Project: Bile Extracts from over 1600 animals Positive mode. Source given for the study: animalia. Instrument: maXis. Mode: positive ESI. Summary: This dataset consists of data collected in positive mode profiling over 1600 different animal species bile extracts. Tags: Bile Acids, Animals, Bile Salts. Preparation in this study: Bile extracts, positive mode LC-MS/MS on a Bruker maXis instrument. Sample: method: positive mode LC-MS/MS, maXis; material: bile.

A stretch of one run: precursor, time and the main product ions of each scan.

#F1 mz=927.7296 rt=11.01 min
134.9882:3
158.9651:6
226.9482:13
307.1682:3
335.2024:8
335.2237:9
518.9761:3
612.1076:4
614.3535:4
615.4899:5
619.4459:3
629.4587:9
630.4757:8
671.4676:4
672.4679:4
773.5765:3
924.6942:6
925.6053:4
925.7068:13
927.7322:100

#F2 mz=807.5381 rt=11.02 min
158.9655:5
226.9475:4
381.1167:3
467.2710:4
671.4597:13
671.5516:100
672.5576:45
673.5690:10
674.5706:3
714.3972:4
737.5815:6
805.6110:4

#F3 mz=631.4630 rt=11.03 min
158.9642:14
161.0102:2
167.1435:2
211.0477:2
211.0943:21
226.8843:3
226.9516:46
232.9930:4
233.0735:100
234.0601:5
234.0807:4
235.0761:3
235.0995:2
277.1902:3
289.1861:3
292.8862:3
294.9457:3
321.2644:3
628.5412:2
628.6424:3
629.5532:21
631.4573:34

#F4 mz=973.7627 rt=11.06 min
158.9659:36
216.9196:24
226.9499:100
227.9466:11
228.9512:7
243.9344:12
290.9648:7
294.9347:12
353.2255:11
362.9261:20
430.9102:20
498.8587:6
566.8648:14
566.9078:6
631.4806:16
632.4300:8
645.5367:6
689.4897:15
970.7303:8
971.6926:14
971.7358:13
973.7606:76

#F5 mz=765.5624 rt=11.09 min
226.9562:5
233.0710:10
336.1670:5
339.1739:6
341.1994:5
353.2655:7
368.1403:6
381.2928:5
385.1980:5
401.2253:8
631.3943:7
631.4675:32
632.4651:19
633.4260:6
697.4933:20
697.5756:100
698.5698:51
699.5194:9
699.5854:20
761.6254:5
763.4767:8
763.5837:24

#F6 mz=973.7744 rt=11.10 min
158.9596:27
226.8780:6
226.9490:73
227.9554:10
294.9348:13
349.0325:6
353.2292:10
362.8990:10
362.9258:13
430.9047:17
631.4753:6
632.4949:7
643.4217:6
675.5307:8
768.4362:8
969.6646:6
969.7383:8
970.7300:17
971.6569:10
971.7143:12
971.7675:10
973.7712:100

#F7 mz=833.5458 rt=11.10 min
158.9657:13
213.0161:7
226.9335:6
226.9524:10
498.8673:5
631.4662:15
632.4423:6
697.4587:10
697.4871:12
697.5688:100
698.5579:23
698.5865:26
699.5756:12
700.5698:6
705.4888:6
763.5362:6
829.6153:8
830.6371:8
831.5526:6
831.6328:9

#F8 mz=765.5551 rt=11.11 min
158.9673:5
233.0768:5
334.1700:4
353.2630:5
401.1827:4
401.2420:6
631.3364:5
631.4637:11
632.4652:5
697.4387:5
697.5724:100
698.5094:10
698.5758:54
699.5282:8
699.5912:11
700.6326:4
701.5601:6
761.5406:5
761.5827:8
762.6133:4
763.5106:9
763.5948:19

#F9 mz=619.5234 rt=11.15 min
158.9610:20
208.9700:20
247.9195:17
264.2639:18
296.3016:19
325.2587:17
351.9807:21
393.9656:29
413.9441:24
415.9614:26
455.9907:83
475.9773:25
477.9968:61
539.9306:24
540.0013:100
558.0120:28
617.4690:18
617.5108:17
617.5657:24
619.5238:63

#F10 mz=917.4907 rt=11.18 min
158.9628:27
176.0695:7
211.0604:4
226.9503:100
227.9448:4
294.9312:11
508.9873:4
545.3137:4
631.4160:4
913.6144:5
913.6932:4
915.6795:9

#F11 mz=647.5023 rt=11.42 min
132.0888:4
163.1487:3
172.9866:4
175.0239:4
177.0630:3
225.1075:100
226.1115:12
226.9535:10
247.0827:9
249.1085:10
252.1553:4
264.2640:5
329.9541:3
644.5766:9
645.4588:5
645.5052:10

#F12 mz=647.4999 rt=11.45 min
135.0040:3
149.1268:3
161.0158:2
161.1295:3
204.1852:3
209.1138:2
223.9713:3
225.0356:3
225.1107:100
226.1091:7
226.9502:3
227.1119:3
240.9852:3
247.0933:7
264.2600:4
264.2759:4
373.2249:4
644.5157:4
644.5668:3
645.4606:5
645.5746:5
647.5025:30

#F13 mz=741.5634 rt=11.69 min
200.9506:17
226.9548:24
336.9235:5
404.8948:5
413.2561:6
417.2640:5
670.5831:5
671.5784:7
673.4235:5
673.4656:5
673.5693:100
674.4584:5
674.5674:39
675.5468:5
675.5964:8
676.5844:6
737.6215:5
738.5679:10
738.6346:7
739.6024:5
739.6394:6
739.6965:7

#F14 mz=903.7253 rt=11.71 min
158.9595:20
226.9538:100
270.9751:6
294.9352:10
353.1982:5
362.8510:5
362.9206:27
430.8474:6
430.9167:28
430.9591:6
498.8990:9
634.8500:6
647.4387:5
647.4830:6
682.9944:5
699.5944:9
700.5974:11
767.6391:5
769.6224:6
900.6754:6
901.6804:6
903.7380:29

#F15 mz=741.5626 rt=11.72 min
134.9972:2
200.9511:6
301.1606:2
301.2031:4
336.8821:2
336.9297:4
339.1877:2
429.2986:2
670.5691:2
670.6221:3
673.3048:2
673.4212:3
673.5682:100
674.5766:42
675.5165:4
675.5820:16
676.5920:3
737.6235:4
738.5101:2
738.6092:3
738.6440:3
739.5996:6

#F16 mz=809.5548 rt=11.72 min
135.0018:11
158.9553:6
200.9533:5
226.9552:4
336.9369:5
454.3084:4
529.3673:4
648.8410:4
670.6076:5
672.3931:4
673.4730:12
673.5687:100
674.3997:4
674.5765:55
675.4365:4
675.5626:14
805.6461:7
807.6005:5
807.6831:8
809.5501:4

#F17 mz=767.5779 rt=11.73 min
158.9644:9
173.1205:5
221.9061:4
226.8971:4
226.9497:100
294.9370:16
327.2042:6
345.1632:6
362.9016:13
383.2823:5
429.0125:4
430.9320:5
583.2568:5
699.4456:7
699.5766:98
700.5967:58
701.5669:11
701.6046:15
747.5613:5
764.5565:4
765.4492:5
765.6462:7

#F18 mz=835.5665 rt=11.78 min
158.9643:8
184.9806:2
226.9483:20
361.3229:2
362.9281:6
430.9226:4
699.3126:2
699.4435:3
699.5869:100
700.4220:3
700.5383:16
700.5900:46
701.4595:2
701.5367:4
701.5999:12
833.6439:2

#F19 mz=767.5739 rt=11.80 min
158.9622:3
226.9181:2
226.9505:17
327.2222:3
345.1579:2
355.2484:2
362.9171:2
383.2808:2
427.2442:1
457.3039:2
699.3774:3
699.4622:10
699.5903:100
700.3608:1
700.4662:4
700.5923:46
701.5914:11
702.5625:3
702.6114:1
763.6454:1
764.6536:2
765.6485:2

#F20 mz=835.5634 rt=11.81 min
158.9636:8
162.0143:3
226.9484:20
294.8877:2
294.9264:2
294.9488:2
362.9186:5
430.9102:8
573.3714:2
699.2687:2
699.4115:2
699.5868:100
699.6792:2
700.3605:2
700.4232:3
700.4467:3
700.5094:4
700.5934:35
701.5939:12
702.5973:3
831.6766:2
833.6585:2

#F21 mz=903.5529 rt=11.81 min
158.9623:89
223.1046:5
226.9488:100
227.9522:8
229.0133:5
294.9499:5
353.2190:7
362.9285:12
430.9017:7
498.8756:5
498.9020:5
566.9008:4
628.0283:4
647.3813:4
647.4844:6
697.5792:4
699.5087:5
699.5872:29
700.5814:14
702.6050:5
899.6893:4
901.7026:8

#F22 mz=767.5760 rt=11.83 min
158.9608:6
226.9514:30
327.2246:3
345.1488:2
345.1730:4
361.2694:2
362.9417:3
429.2483:2
430.9153:3
481.3770:3
699.3755:2
699.5900:100
700.3965:1
700.5878:47
701.5560:7
701.6029:10
702.6125:1
763.6093:2
764.6345:3
765.6251:3
765.6681:2
767.5750:3

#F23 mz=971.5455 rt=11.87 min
158.9637:22
176.9777:2
226.8759:3
226.9505:100
227.9418:2
227.9629:2
228.9471:3
294.8894:2
294.9385:7
362.9282:12
407.9529:2
430.9119:6
431.9002:2
498.9142:3
699.5998:3
700.5712:2
903.6302:2
903.6812:3
903.7392:3
904.7457:2
969.5594:2
969.7316:4

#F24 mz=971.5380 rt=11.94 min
158.9347:2
158.9626:22
200.9473:2
226.9482:100
227.9563:3
294.9367:11
311.1904:2
362.9239:11
377.2416:2
430.8409:2
430.9071:15
498.8501:2
498.8946:4
699.5822:4
700.5914:3
903.6926:3
903.7319:3
904.7368:2
969.6725:2
969.7428:4

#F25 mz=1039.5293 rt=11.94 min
107.9467:2
158.9314:3
158.9667:21
160.9665:2
226.9501:100
227.9557:5
228.9490:3
269.1411:3
294.9367:10
362.9251:15
427.8262:2
430.8528:3
430.9143:16
498.8979:8
566.8864:2
634.8653:2
699.5776:4
702.8565:3
903.6554:2
903.6945:3
905.6855:3

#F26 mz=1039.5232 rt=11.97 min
158.9646:33
159.9625:3
216.9345:2
226.9495:100
227.9478:6
294.9124:4
294.9442:11
362.9156:15
363.2831:2
430.9109:12
498.8930:3
634.8710:3
699.5419:5
699.5924:5

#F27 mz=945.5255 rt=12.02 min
158.9681:44
200.9526:10
226.8927:7
226.9510:100
270.9829:9
294.9456:10
336.9369:9
362.9280:5
448.7860:5
673.5703:5
699.6000:7
941.6224:6
941.7070:5
942.6610:5
942.7251:7
943.7192:10

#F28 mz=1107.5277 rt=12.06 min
107.9717:3
158.9633:13
226.9496:100
294.8986:3
294.9406:16
333.9943:2
338.9594:3
362.9178:17
430.9102:22
431.9272:3
494.8226:3
498.9058:11
566.8798:8
634.8616:4
647.4086:2
702.8738:6
703.8723:3
838.8144:3
906.8411:3
1103.8037:2

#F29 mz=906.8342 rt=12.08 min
158.9634:13
216.9202:3
226.9490:100
227.1230:2
228.9566:3
270.9711:2
294.9389:11
295.9557:2
298.0237:2
362.9213:35
363.9344:2
430.8217:3
430.8638:5
430.9142:26
498.9020:7
566.8610:3
647.4764:2
648.4956:2
700.5580:2
838.8597:2
903.7313:6
904.6976:6

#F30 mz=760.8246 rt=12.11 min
135.0031:5
158.9351:6
158.9608:18
183.9994:4
184.0723:5
200.9509:28
216.9195:59
217.9319:11
218.9181:10
226.9491:100
270.9825:5
294.9320:8
336.9234:12
352.8763:9
352.9035:6
362.9273:6
420.8756:12
422.8747:6
425.0315:5
430.9138:8
437.1976:5
689.6091:6

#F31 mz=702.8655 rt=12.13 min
109.0908:1
158.9645:37
160.9522:1
184.0744:4
216.9111:2
226.9507:100
227.9488:3
228.9484:2
294.9411:11
295.9436:1
296.9882:2
298.0109:2
334.2030:2
335.2122:12
336.2191:3
336.9226:2
337.2274:2
362.9195:5
430.9010:2
699.4938:2
699.5911:4
700.5952:3

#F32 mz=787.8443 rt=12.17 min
107.9587:5
158.9651:21
174.9566:5
184.0739:100
185.0841:6
200.9505:13
216.9239:4
226.9516:58
242.9364:9
243.9458:13
244.9807:5
270.9833:3
280.9941:4
294.9391:5
310.9301:11
336.9314:5
362.9353:7
378.8876:7
378.9221:6
446.8400:5
514.8933:4
720.6415:9

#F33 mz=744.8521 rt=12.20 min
135.0009:4
146.9648:2
158.9608:10
200.9507:100
201.9545:6
218.9287:3
226.9272:6
226.9521:18
227.9562:3
310.9262:2
336.8365:2
336.9233:31
337.9482:3
362.9225:4
378.9032:3
404.9157:10
405.9016:4
446.8801:3
472.8850:5
508.7864:4
544.9997:2
582.8783:3

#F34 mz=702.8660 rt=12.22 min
158.9640:20
184.0730:8
185.0762:1
226.9505:100
227.9547:2
228.9519:1
294.9401:5
362.9261:12
430.9132:4
700.5847:1

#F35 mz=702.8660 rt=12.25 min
158.9653:22
184.0740:12
226.9517:100
227.9529:3
228.9569:2
294.9403:5
362.9262:12
430.9146:4

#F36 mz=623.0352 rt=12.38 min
204.9696:5
267.9390:5
269.9342:6
289.9434:11
290.9399:5
331.9516:16
351.9630:8
353.9536:6
373.9562:6
393.9656:24
395.9736:5
413.9748:15
415.9698:24
455.9888:24
457.9739:6
475.9951:23
477.9876:40
478.9785:6
540.0099:100
541.0108:12
558.0236:37
623.0396:80

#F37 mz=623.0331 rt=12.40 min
245.9381:5
289.9423:6
309.9428:5
329.9491:5
331.9525:11
333.9540:7
349.9447:6
351.9578:10
353.9594:6
373.9622:5
393.9650:19
413.9758:13
415.9699:13
455.9854:21
457.9792:5
475.9381:6
475.9956:27
477.9899:42
540.0052:100
541.0082:17
558.0215:32
623.0330:75

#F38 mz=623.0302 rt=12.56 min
125.9909:6
269.9403:5
289.9400:5
291.9359:5
329.9586:5
331.9530:13
351.9561:12
353.9616:6
393.9689:25
395.9720:7
411.9827:6
413.9707:17
415.9712:14
455.9890:19
457.9795:7
475.9960:22
477.9901:45
478.9801:6
540.0067:100
541.0071:13
558.0145:36
623.0306:85

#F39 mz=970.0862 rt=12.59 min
349.0603:100
350.0595:14
367.0597:4
367.0862:7
622.0251:6
636.8052:3
643.8632:5
643.9794:20
644.0098:25
645.0089:3
739.9856:3
793.9567:5
834.9286:4
845.5104:4

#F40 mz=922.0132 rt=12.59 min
193.0057:5
212.9725:6
282.8878:6
286.9456:5
301.1364:21
302.1462:8
310.8745:5
543.1579:6
610.3505:7
622.0201:16
704.3453:5
740.5566:6
789.9594:5
790.0039:9
922.0133:100

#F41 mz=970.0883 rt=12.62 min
204.9628:3
349.0580:100
350.0627:16
367.0470:4
390.0524:3
464.2404:4
622.0265:8
644.0076:31
645.0267:8
680.2101:3
688.7606:4
705.9832:4

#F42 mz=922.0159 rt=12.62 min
150.9421:4
301.1389:32
381.0143:5
622.0337:16
661.6836:5
729.2834:6
743.1205:4
841.1060:4
922.0139:100

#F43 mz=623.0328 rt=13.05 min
287.9448:7
289.9404:8
291.9330:4
311.9434:4
331.9517:12
351.9580:8
353.9595:5
391.9683:4
393.9694:20
395.9639:5
413.9780:19
415.9737:17
416.9483:4
455.9850:22
457.9850:7
475.9932:29
477.9901:40
478.9868:5
540.0072:100
541.0088:11
558.0140:34
623.0316:94

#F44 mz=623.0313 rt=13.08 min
125.9925:5
269.9373:5
287.9446:6
289.9426:8
329.9561:5
331.9545:15
349.9667:5
351.9628:12
353.9555:7
393.9704:20
395.9586:5
413.9778:15
415.9720:14
455.9833:18
457.9796:8
475.9934:27
477.9893:42
540.0048:100
541.0053:11
558.0166:33
559.0192:5
623.0322:89

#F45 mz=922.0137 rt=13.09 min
259.9417:3
301.1420:17
436.9655:3
622.0043:5
644.0072:4
677.9607:4
789.9944:5
922.0106:100

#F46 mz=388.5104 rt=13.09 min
149.0256:34
164.9279:7
226.8983:6
233.0349:16
233.0673:5
251.0447:5
294.9535:6
303.8774:6
327.0272:15
327.0798:100
327.9707:7
328.0772:29
329.0729:8
349.0667:8
354.2452:6
355.0245:6

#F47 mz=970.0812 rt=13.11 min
266.9689:4
269.2268:4
348.9517:7
349.0587:100
350.0603:20
351.0623:6
621.9894:6
622.0286:6
643.9589:11
644.0159:37
645.0004:8
684.7097:4
806.4705:4

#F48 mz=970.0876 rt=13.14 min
135.0113:4
158.9653:4
316.1109:4
349.0591:100
350.0562:18
351.0634:5
367.0806:8
390.0799:5
644.0092:22
645.0159:5
691.3633:4

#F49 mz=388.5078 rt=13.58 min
148.9983:7
149.0227:21
152.0559:6
153.0798:6
167.0054:4
223.0874:5
233.0354:15
266.9106:5
273.2470:4
279.9382:5
327.0032:5
327.0771:100
327.1330:4
328.0798:33
329.0945:5

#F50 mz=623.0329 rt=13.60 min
245.9373:4
269.9376:4
287.9492:5
289.9439:8
290.9249:4
291.9345:5
311.9456:4
331.9557:11
351.9581:8
353.9588:5
393.9695:26
413.9737:13
415.9725:15
455.9865:20
457.9822:5
475.9935:21
477.9892:38
478.9847:5
540.0054:100
541.0092:11
558.0168:30
623.0300:90

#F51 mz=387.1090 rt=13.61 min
153.0514:6
153.0753:7
154.0750:4
229.1009:6
233.0370:20
251.0480:6
327.0209:7
327.0766:100
328.0729:13

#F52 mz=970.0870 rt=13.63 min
348.9674:7
349.0607:100
350.0583:15
351.0731:4
421.2392:4
643.9337:6
644.0148:32
644.9612:4

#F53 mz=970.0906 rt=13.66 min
348.9958:8
349.0602:100
350.0014:4
350.0250:7
350.0623:20
391.0876:6
644.0046:36
785.8694:4

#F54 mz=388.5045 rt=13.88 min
149.0219:24
152.0592:10
153.0470:6
171.0812:12
215.0256:6
217.0433:6
229.0891:10
233.0355:32
251.0510:10
252.0538:7
255.0074:5
310.0059:6
326.9275:6
327.0057:6
327.0783:100
328.0817:20
